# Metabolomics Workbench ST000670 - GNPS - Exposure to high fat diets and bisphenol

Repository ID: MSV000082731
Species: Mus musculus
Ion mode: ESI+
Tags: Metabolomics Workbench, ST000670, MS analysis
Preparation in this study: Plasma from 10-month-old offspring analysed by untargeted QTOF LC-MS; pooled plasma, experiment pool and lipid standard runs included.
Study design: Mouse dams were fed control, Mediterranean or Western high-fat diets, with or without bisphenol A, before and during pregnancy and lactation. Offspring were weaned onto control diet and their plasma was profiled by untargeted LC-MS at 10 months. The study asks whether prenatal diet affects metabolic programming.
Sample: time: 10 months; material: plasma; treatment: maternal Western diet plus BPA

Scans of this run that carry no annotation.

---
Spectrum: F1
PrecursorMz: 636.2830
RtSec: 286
mz: [223.050, 224.052, 241.059, 271.203, 272.206, 279.113, 280.116, 297.121, 397.055, 398.061, 433.150, 434.155, 453.119, 454.123, 509.182, 510.185, 566.247, 622.309]
rel_int: [48, 28, 8, 9, 9, 20, 20, 7, 13, 13, 11, 13, 28, 60, 32, 99, 22, 100]

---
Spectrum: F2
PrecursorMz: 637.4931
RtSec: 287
mz: [215.141, 223.050, 271.204, 279.113, 335.175, 397.058, 453.121, 509.182, 565.245, 621.306]
rel_int: [1, 4, 4, 5, 7, 1, 8, 29, 25, 100]

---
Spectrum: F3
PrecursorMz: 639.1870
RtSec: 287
mz: [223.050, 271.204, 272.207, 279.112, 280.116, 335.175, 336.178, 453.120, 454.123, 509.181, 510.184, 565.244, 566.246, 621.306, 622.308, 623.359, 623.935, 624.131]
rel_int: [8, 7, 7, 10, 7, 11, 12, 12, 14, 33, 38, 18, 49, 22, 100, 9, 9, 7]

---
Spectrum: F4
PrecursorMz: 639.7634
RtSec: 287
mz: [223.051, 224.054, 271.204, 272.207, 279.113, 280.116, 335.176, 336.179, 453.120, 454.124, 509.183, 510.186, 511.188, 565.245, 566.248, 567.251, 622.309, 623.315]
rel_int: [7, 4, 3, 4, 6, 5, 5, 6, 7, 12, 16, 49, 7, 4, 34, 7, 100, 44]

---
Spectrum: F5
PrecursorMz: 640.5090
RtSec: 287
mz: [223.051, 224.054, 272.207, 279.113, 280.116, 335.175, 336.179, 337.182, 453.120, 454.124, 455.127, 509.182, 510.187, 511.189, 566.248, 567.252, 622.310, 623.312]
rel_int: [3, 2, 2, 3, 3, 2, 4, 3, 2, 5, 5, 3, 17, 26, 7, 25, 6, 100]

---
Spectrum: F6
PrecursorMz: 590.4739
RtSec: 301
mz: [124.006, 189.110, 200.236, 279.209, 334.241, 352.249, 366.264, 367.337, 385.344, 458.420, 478.341, 478.387, 478.453, 530.119, 555.438, 572.467, 573.402, 590.481]
rel_int: [3, 3, 10, 4, 25, 49, 3, 25, 18, 9, 3, 56, 7, 4, 4, 16, 5, 100]

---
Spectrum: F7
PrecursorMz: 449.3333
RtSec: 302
mz: [59.062, 59.089, 166.101, 335.329, 350.335, 352.165, 352.226, 352.355, 366.212, 407.046, 426.375, 431.382, 431.405, 449.337]
rel_int: [100, 1, 1, 3, 1, 2, 1, 21, 1, 1, 1, 2, 2, 69]

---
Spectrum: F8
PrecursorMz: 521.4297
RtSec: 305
mz: [59.062, 88.113, 177.086, 184.070, 333.244, 399.361, 403.359, 413.265, 417.136, 417.156, 444.378, 445.356, 445.374, 463.206, 463.302, 463.375, 504.392, 521.426]
rel_int: [33, 5, 6, 4, 5, 5, 8, 100, 4, 8, 4, 4, 18, 4, 9, 69, 5, 82]

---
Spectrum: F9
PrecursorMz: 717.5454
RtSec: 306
mz: [97.082, 184.071, 383.237, 384.244, 521.361, 521.427, 590.445, 591.477, 608.389, 608.461, 608.582, 699.539, 717.552]
rel_int: [1, 45, 1, 1, 1, 1, 1, 2, 1, 18, 1, 2, 100]

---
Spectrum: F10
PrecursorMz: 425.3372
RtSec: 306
mz: [88.114, 149.022, 150.026, 151.028, 154.130, 167.039, 168.036, 169.037, 208.998, 281.161, 282.245, 324.197, 348.327, 393.201, 393.276, 393.293, 393.339, 425.336]
rel_int: [4, 26, 37, 24, 3, 2, 4, 6, 2, 18, 2, 3, 3, 4, 4, 19, 6, 100]

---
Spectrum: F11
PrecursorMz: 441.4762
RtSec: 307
mz: [84.081, 88.074, 88.113, 149.026, 175.131, 209.000, 280.160, 281.166, 348.331, 383.303, 393.278, 393.314, 424.019, 425.337, 441.470]
rel_int: [1, 4, 27, 5, 2, 4, 2, 1, 4, 1, 9, 7, 1, 100, 10]

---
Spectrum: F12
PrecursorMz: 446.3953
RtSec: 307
mz: [139.074, 164.108, 165.089, 177.168, 193.089, 203.127, 290.291, 307.306, 308.304, 333.237, 418.375, 425.339, 425.363, 428.388, 429.333, 441.294, 441.320, 441.474]
rel_int: [7, 7, 9, 3, 4, 4, 3, 4, 5, 2, 3, 26, 7, 100, 3, 21, 4, 4]

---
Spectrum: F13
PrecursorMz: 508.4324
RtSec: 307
mz: [251.045, 307.105, 363.165, 363.177, 379.171, 419.223, 425.335, 428.384, 428.405, 446.365, 463.375, 475.293, 485.359, 486.321, 491.290, 492.403, 495.731, 508.434]
rel_int: [9, 6, 4, 7, 5, 6, 4, 7, 5, 7, 4, 17, 100, 6, 4, 13, 4, 16]

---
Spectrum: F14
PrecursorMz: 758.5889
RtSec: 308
mz: [124.999, 184.072, 616.162, 657.530, 675.420, 675.541, 698.523]
rel_int: [1, 82, 1, 2, 5, 100, 3]

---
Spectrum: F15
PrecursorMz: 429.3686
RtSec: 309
mz: [121.029, 149.022, 165.090, 167.034, 191.068, 205.118, 209.080, 279.158, 384.335, 391.222, 391.283, 429.372]
rel_int: [2, 100, 5, 10, 2, 1, 2, 6, 1, 1, 17, 13]

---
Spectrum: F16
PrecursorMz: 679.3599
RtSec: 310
mz: [59.062, 156.137, 174.148, 184.074, 185.078, 325.311, 440.406, 456.959, 458.420, 618.184, 619.191, 619.299, 677.187, 679.361]
rel_int: [13, 1, 2, 1, 1, 8, 1, 1, 43, 1, 1, 1, 2, 100]

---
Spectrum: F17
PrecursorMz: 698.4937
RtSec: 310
mz: [119.085, 146.980, 239.236, 385.292, 458.419, 475.469, 501.356, 514.458, 515.460, 519.367, 638.453, 639.453, 653.442, 656.172, 679.361, 679.550, 696.286]
rel_int: [6, 3, 4, 14, 8, 2, 5, 13, 52, 14, 11, 95, 9, 8, 100, 3, 3]

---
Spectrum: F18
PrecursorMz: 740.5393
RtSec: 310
mz: [88.113, 350.342, 385.295, 514.461, 515.460, 519.363, 638.433, 638.455, 639.453, 653.443, 656.169, 679.364, 697.514, 698.176, 698.525, 740.543]
rel_int: [2, 1, 1, 3, 18, 2, 2, 2, 24, 2, 4, 5, 3, 1, 100, 20]

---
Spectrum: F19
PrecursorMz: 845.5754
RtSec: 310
mz: [184.071, 350.341, 413.264, 455.311, 515.458, 632.337, 639.448, 643.297, 688.392, 697.522, 698.524, 740.401, 740.492, 740.542, 740.632, 785.465, 827.586, 845.580]
rel_int: [3, 1, 2, 2, 2, 2, 3, 1, 2, 2, 14, 5, 1, 14, 2, 1, 2, 100]

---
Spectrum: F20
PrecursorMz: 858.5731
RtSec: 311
mz: [59.062, 184.072, 387.284, 413.265, 624.498, 632.335, 673.519, 688.395, 698.520, 740.510, 740.536, 786.473, 800.580, 840.559, 845.577, 845.654, 855.858, 858.573]
rel_int: [5, 1, 1, 1, 2, 2, 23, 1, 2, 1, 2, 1, 1, 1, 47, 2, 1, 100]

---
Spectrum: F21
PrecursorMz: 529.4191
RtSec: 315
mz: [59.062, 59.088, 139.121, 325.339, 327.249, 327.261, 413.263, 458.417, 469.317, 469.371, 493.349, 512.337, 512.379, 516.232, 516.338, 516.396, 516.425, 529.416]
rel_int: [56, 3, 5, 2, 4, 4, 3, 15, 17, 12, 71, 2, 2, 4, 2, 2, 100, 48]

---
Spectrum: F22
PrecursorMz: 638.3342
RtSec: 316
mz: [184.072, 223.050, 271.205, 279.114, 335.176, 425.397, 453.120, 509.183, 565.245, 590.451, 608.463, 621.309, 638.336]
rel_int: [9, 2, 2, 3, 4, 1, 5, 22, 16, 8, 77, 100, 17]

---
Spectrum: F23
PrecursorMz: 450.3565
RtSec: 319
mz: [57.072, 59.062, 60.066, 60.082, 85.103, 88.115, 149.022, 157.101, 194.109, 365.328, 382.106, 383.284, 383.329, 383.397, 391.288, 433.348]
rel_int: [1, 37, 2, 3, 1, 1, 6, 1, 2, 4, 1, 1, 100, 1, 6, 1]

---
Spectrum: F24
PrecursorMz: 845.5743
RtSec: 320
mz: [184.072, 217.158, 219.173, 346.177, 564.343, 632.335, 664.465, 723.538, 786.471, 806.568, 824.508, 824.577, 842.867, 845.577]
rel_int: [2, 1, 5, 1, 3, 1, 1, 1, 1, 2, 11, 18, 1, 100]

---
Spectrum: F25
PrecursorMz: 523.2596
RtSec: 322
mz: [107.048, 115.055, 117.068, 129.068, 131.048, 131.085, 133.064, 141.070, 144.057, 145.062, 159.019, 159.079, 215.082, 233.094, 253.121, 271.148, 340.356, 523.258]
rel_int: [3, 1, 1, 1, 2, 6, 2, 2, 2, 1, 6, 42, 7, 1, 5, 1, 60, 100]

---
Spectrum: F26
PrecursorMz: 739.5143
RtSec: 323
mz: [88.112, 225.066, 229.097, 239.083, 337.190, 415.177, 556.449, 621.344, 680.439, 739.508]
rel_int: [1, 2, 1, 2, 1, 6, 1, 100, 10, 74]

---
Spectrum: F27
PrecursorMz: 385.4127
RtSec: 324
mz: [59.051, 59.066, 88.111, 127.087, 177.161, 181.159, 216.976, 237.218, 293.216, 324.331, 331.330, 340.357, 349.339, 366.209, 366.371, 366.402, 368.378, 385.409]
rel_int: [2, 2, 2, 2, 3, 2, 6, 2, 2, 2, 5, 6, 17, 5, 100, 4, 19, 15]

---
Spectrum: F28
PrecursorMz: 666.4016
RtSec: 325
mz: [165.091, 239.079, 271.202, 337.195, 415.175, 429.239, 429.375, 509.183, 565.253, 619.354, 621.343, 649.343, 666.399]
rel_int: [3, 1, 1, 1, 2, 2, 3, 1, 1, 1, 100, 4, 15]

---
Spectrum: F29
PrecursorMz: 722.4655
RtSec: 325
mz: [102.127, 653.438, 698.495, 711.491, 722.466]
rel_int: [2, 6, 15, 100, 14]

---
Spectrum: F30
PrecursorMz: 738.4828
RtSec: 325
mz: [88.111, 118.124, 372.385, 621.350, 653.444, 653.468, 654.455, 698.503, 711.420, 711.491, 711.562, 722.329, 722.400, 722.465, 722.520, 722.584, 723.536, 738.483]
rel_int: [6, 3, 4, 2, 6, 2, 4, 15, 1, 100, 1, 1, 3, 24, 1, 2, 7, 58]

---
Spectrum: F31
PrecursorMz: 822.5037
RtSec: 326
mz: [170.128, 184.071, 368.144, 496.345, 586.326, 639.496, 711.493, 712.565, 738.482, 738.506, 762.466, 763.484, 766.437, 770.080, 772.547, 819.900, 822.504]
rel_int: [2, 23, 1, 1, 3, 4, 5, 1, 2, 1, 1, 7, 2, 1, 92, 2, 100]

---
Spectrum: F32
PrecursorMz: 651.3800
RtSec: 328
mz: [159.077, 215.140, 231.074, 253.122, 261.110, 482.351, 482.388, 534.439, 539.255, 595.313, 626.490, 626.522, 643.288, 643.321, 643.417, 643.482, 643.518, 651.374]
rel_int: [4, 1, 2, 3, 2, 2, 2, 2, 3, 6, 2, 2, 38, 100, 2, 2, 2, 13]

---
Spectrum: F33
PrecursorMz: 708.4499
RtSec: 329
mz: [88.112, 184.072, 621.348, 683.537, 701.556]
rel_int: [6, 38, 3, 1, 100]

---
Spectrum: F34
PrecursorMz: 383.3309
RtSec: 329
mz: [57.072, 81.069, 97.100, 111.113, 121.098, 123.115, 135.117, 139.111, 149.132, 157.098, 191.180, 226.212, 310.316, 331.336, 349.345, 365.237, 366.372, 383.330]
rel_int: [3, 2, 2, 2, 2, 2, 2, 2, 3, 2, 2, 2, 3, 7, 15, 2, 100, 74]

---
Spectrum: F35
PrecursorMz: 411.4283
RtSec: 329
mz: [88.110, 149.017, 150.021, 151.027, 177.165, 178.958, 185.086, 278.751, 331.339, 349.344, 353.209, 366.371, 371.310, 383.331, 388.218, 388.353, 394.328, 411.427]
rel_int: [4, 2, 1, 2, 2, 2, 3, 2, 6, 7, 4, 67, 14, 38, 5, 100, 4, 13]

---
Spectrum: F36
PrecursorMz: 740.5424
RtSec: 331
mz: [124.999, 184.073, 671.547, 687.343, 689.559, 740.544]
rel_int: [2, 90, 3, 1, 100, 12]

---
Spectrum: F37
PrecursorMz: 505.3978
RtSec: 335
mz: [59.062, 59.083, 156.138, 175.129, 216.151, 264.268, 325.308, 411.357, 429.371, 440.396, 464.447, 470.371, 482.326, 482.444, 483.358, 500.376, 500.428, 505.395]
rel_int: [69, 6, 7, 3, 6, 15, 19, 10, 65, 7, 22, 3, 3, 4, 8, 15, 100, 29]

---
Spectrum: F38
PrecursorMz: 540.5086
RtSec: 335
mz: [56.921, 59.062, 123.114, 203.145, 264.263, 325.302, 327.187, 327.203, 429.373, 464.442, 482.398, 500.402, 500.432, 500.462, 505.348, 505.398, 505.443, 540.511]
rel_int: [2, 25, 4, 7, 15, 16, 6, 9, 69, 26, 14, 7, 79, 7, 14, 67, 100, 22]

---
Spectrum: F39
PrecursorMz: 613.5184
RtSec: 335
mz: [297.073, 297.087, 298.082, 299.060, 300.062, 327.287, 356.067, 374.084, 500.423, 505.380, 505.400, 505.422, 540.336, 540.366, 540.419, 540.506, 596.132, 613.518]
rel_int: [4, 3, 3, 7, 5, 12, 13, 5, 6, 8, 4, 3, 3, 5, 3, 8, 7, 100]

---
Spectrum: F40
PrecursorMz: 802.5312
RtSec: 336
mz: [184.072, 203.142, 219.173, 220.177, 593.448, 597.477, 619.465, 652.461, 711.541, 717.448, 729.458, 743.457, 776.518, 780.551, 785.522]
rel_int: [21, 1, 46, 21, 2, 2, 3, 1, 3, 2, 1, 3, 11, 100, 7]

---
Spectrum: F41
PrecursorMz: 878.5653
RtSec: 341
mz: [184.072, 601.516, 694.496, 695.491, 775.571, 777.503, 804.552, 805.562, 818.506, 819.475, 842.578, 842.634, 860.603, 861.530, 862.501, 862.604, 875.759, 878.564]
rel_int: [14, 3, 1, 4, 1, 1, 39, 1, 1, 3, 15, 1, 1, 1, 1, 7, 1, 100]

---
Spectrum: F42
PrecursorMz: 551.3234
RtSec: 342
mz: [273.185, 327.079, 383.138, 439.174, 439.203, 439.236, 471.375, 495.267, 531.345, 531.405, 551.324]
rel_int: [3, 13, 30, 4, 61, 3, 7, 58, 5, 22, 100]

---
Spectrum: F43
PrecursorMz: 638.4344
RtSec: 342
mz: [88.112, 184.071, 327.077, 335.178, 383.141, 439.200, 453.123, 495.263, 509.187, 551.325, 565.238, 568.341, 568.363, 609.333, 609.375, 609.548, 621.307, 638.434]
rel_int: [29, 5, 4, 8, 16, 51, 9, 41, 20, 83, 12, 8, 5, 3, 59, 4, 100, 84]

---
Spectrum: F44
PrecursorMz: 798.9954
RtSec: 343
mz: [146.979, 184.072, 391.284, 536.500, 547.468, 554.512, 555.521, 569.450, 572.521, 573.526, 621.305, 693.445, 734.567, 735.437, 735.575, 752.515, 752.613]
rel_int: [1, 6, 3, 2, 3, 4, 2, 13, 6, 3, 1, 15, 6, 1, 2, 100, 1]

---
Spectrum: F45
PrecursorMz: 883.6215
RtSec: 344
mz: [100.111, 184.073, 446.148, 665.343, 780.550, 781.556, 782.559, 784.580, 806.513, 822.479, 822.564, 871.606, 871.720, 883.629]
rel_int: [5, 3, 1, 1, 1, 4, 11, 3, 1, 36, 3, 85, 1, 100]

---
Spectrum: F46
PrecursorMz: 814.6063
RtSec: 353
mz: [184.072, 756.551, 814.604]
rel_int: [26, 100, 19]

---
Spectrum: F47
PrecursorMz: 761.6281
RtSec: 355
mz: [184.072, 185.075, 542.488, 627.530, 666.482, 703.574, 723.228, 725.555]
rel_int: [36, 1, 33, 2, 44, 100, 1, 90]

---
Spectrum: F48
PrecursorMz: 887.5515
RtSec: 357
mz: [269.228, 341.304, 603.534, 627.533, 805.549, 806.566, 830.565, 863.564, 880.469, 880.540, 880.580, 887.561]
rel_int: [1, 9, 57, 100, 2, 11, 1, 6, 1, 9, 10, 23]

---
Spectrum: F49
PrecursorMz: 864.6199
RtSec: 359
mz: [184.072, 806.569, 864.621]
rel_int: [10, 100, 17]

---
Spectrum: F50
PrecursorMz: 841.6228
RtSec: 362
mz: [184.072, 185.075, 623.500, 645.484, 658.489, 769.477, 782.480, 782.569, 783.571, 828.550, 829.556, 841.620]
rel_int: [14, 2, 2, 22, 2, 18, 3, 7, 100, 66, 1, 23]

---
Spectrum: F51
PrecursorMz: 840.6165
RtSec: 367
mz: [146.982, 184.073, 599.503, 621.482, 745.475, 779.529, 781.483, 782.565, 804.548, 806.571, 807.565, 828.545, 829.560, 840.608]
rel_int: [1, 10, 4, 23, 21, 1, 1, 46, 100, 2, 2, 1, 1, 13]

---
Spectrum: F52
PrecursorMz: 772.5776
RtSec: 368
mz: [184.073, 185.075, 755.526, 756.552, 772.574]
rel_int: [36, 1, 1, 100, 26]

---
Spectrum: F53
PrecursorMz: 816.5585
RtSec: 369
mz: [184.073, 185.076, 783.578, 805.552, 805.617, 806.568, 807.570, 808.573, 809.578]
rel_int: [49, 1, 3, 4, 27, 100, 18, 18, 6]

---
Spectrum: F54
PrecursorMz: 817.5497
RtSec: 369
mz: [184.073, 185.076, 478.331, 550.329, 623.503, 645.485, 646.482, 769.475, 783.567, 805.552, 805.620, 806.568, 807.565, 808.570, 809.576, 810.575]
rel_int: [23, 2, 2, 2, 2, 9, 1, 10, 1, 1, 8, 100, 31, 15, 8, 3]

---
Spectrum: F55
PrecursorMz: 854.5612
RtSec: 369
mz: [184.072, 355.069, 628.527, 649.526, 661.456, 671.497, 785.449, 786.601, 795.491, 795.524, 828.559, 832.582, 833.568, 844.522, 844.586, 854.568]
rel_int: [8, 2, 2, 1, 2, 4, 26, 3, 3, 2, 2, 100, 1, 69, 11, 42]

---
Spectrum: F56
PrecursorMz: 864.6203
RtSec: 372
mz: [184.072, 806.569, 856.582, 864.621]
rel_int: [13, 100, 18, 15]

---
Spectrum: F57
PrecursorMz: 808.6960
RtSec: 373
mz: [124.999, 184.073, 185.076, 186.077, 733.557, 805.987]
rel_int: [3, 100, 36, 14, 4, 9]

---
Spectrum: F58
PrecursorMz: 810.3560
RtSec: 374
mz: [124.999, 184.072, 185.075, 186.076, 187.080, 807.986, 808.578]
rel_int: [3, 100, 29, 21, 4, 3, 2]

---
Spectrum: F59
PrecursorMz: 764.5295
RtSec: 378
mz: [124.999, 184.073, 185.076, 579.534, 623.502, 624.508, 759.570, 764.526]
rel_int: [1, 23, 6, 60, 99, 1, 14, 100]

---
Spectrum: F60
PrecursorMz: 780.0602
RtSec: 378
mz: [184.072, 185.075, 313.274, 327.287, 575.501, 577.694, 579.531, 597.483, 623.501, 624.510, 721.478, 758.567, 759.570, 760.572, 761.577, 764.520]
rel_int: [20, 2, 1, 2, 2, 1, 52, 4, 100, 1, 7, 18, 26, 13, 1, 58]

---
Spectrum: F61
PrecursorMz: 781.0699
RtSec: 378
mz: [146.982, 184.072, 185.075, 575.502, 579.535, 597.483, 598.492, 623.500, 721.472, 722.475, 758.563, 759.570, 760.574, 761.569, 764.525, 764.576, 778.056, 779.068]
rel_int: [6, 100, 10, 11, 37, 33, 5, 55, 35, 13, 64, 83, 47, 7, 32, 5, 5, 6]

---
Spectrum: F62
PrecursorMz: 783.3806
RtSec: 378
mz: [86.097, 124.999, 184.072, 184.850, 184.864, 184.959, 185.075, 496.337, 497.342, 527.331, 780.552, 781.063, 781.556, 783.391]
rel_int: [3, 8, 100, 3, 3, 6, 28, 2, 3, 1, 2, 16, 2, 1]

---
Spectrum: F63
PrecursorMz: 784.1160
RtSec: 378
mz: [86.097, 124.999, 184.072, 185.075, 186.077, 781.057, 782.061]
rel_int: [2, 4, 100, 25, 6, 2, 3]

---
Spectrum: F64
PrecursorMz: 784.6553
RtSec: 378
mz: [86.097, 124.999, 184.072, 185.075, 186.077, 782.062]
rel_int: [2, 4, 100, 41, 18, 8]

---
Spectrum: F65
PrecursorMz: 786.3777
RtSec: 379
mz: [124.999, 184.072, 185.075, 186.077, 187.080, 784.572]
rel_int: [3, 100, 40, 24, 4, 70]

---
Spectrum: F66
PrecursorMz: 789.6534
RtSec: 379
mz: [184.072, 185.077, 186.076, 478.327, 502.326, 526.329, 575.505, 784.573, 785.577, 786.579]
rel_int: [10, 4, 4, 3, 2, 2, 1, 2, 11, 100]

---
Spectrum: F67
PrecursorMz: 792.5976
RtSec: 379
mz: [184.072, 185.076, 478.334, 526.328, 623.503, 651.530, 758.568, 759.573, 760.573, 780.554, 782.564, 783.573, 784.573, 785.578, 786.578, 789.580, 790.035, 792.588]
rel_int: [31, 1, 1, 1, 2, 2, 12, 11, 1, 1, 5, 11, 10, 5, 7, 2, 1, 100]

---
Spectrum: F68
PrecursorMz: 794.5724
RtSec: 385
mz: [184.072, 579.534, 605.548, 625.515, 647.499, 653.542, 721.475, 758.567, 759.568, 771.494, 780.549, 781.551, 782.565, 784.585, 785.584, 786.594, 787.591, 794.573]
rel_int: [46, 14, 55, 7, 8, 7, 7, 47, 9, 9, 48, 11, 12, 22, 22, 14, 5, 100]

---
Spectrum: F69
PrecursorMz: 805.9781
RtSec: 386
mz: [124.999, 184.072, 185.075, 601.514, 605.549, 622.488, 623.499, 746.483, 747.491, 780.550, 782.563, 784.581, 785.586, 786.587, 787.608, 794.565, 803.989]
rel_int: [2, 100, 2, 1, 1, 1, 6, 1, 7, 2, 1, 13, 15, 5, 1, 2, 3]

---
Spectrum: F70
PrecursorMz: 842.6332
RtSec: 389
mz: [184.072, 649.519, 759.569, 783.493, 784.583, 790.572, 842.629]
rel_int: [18, 3, 1, 1, 100, 16, 33]

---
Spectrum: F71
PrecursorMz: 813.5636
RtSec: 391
mz: [125.000, 184.073, 185.076, 186.077, 478.324, 496.341, 599.497, 628.538, 753.583, 754.488, 782.568, 783.575, 784.582, 806.573, 808.582]
rel_int: [2, 74, 4, 3, 1, 1, 1, 2, 1, 2, 100, 2, 4, 2, 3]

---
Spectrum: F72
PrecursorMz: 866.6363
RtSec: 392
mz: [184.072, 808.584, 809.592, 819.593, 820.585, 830.564, 866.637]
rel_int: [13, 100, 1, 4, 4, 3, 18]

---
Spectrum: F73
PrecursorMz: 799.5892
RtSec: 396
mz: [184.072, 185.075, 186.077, 579.539, 651.534, 772.584, 773.587, 784.579, 785.583, 792.588, 796.581, 797.583, 799.593]
rel_int: [32, 5, 3, 1, 1, 2, 1, 3, 2, 65, 3, 2, 100]

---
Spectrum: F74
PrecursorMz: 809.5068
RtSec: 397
mz: [86.097, 124.999, 184.072, 184.960, 185.075, 579.532, 806.993, 807.629]
rel_int: [2, 5, 100, 3, 27, 2, 13, 3]
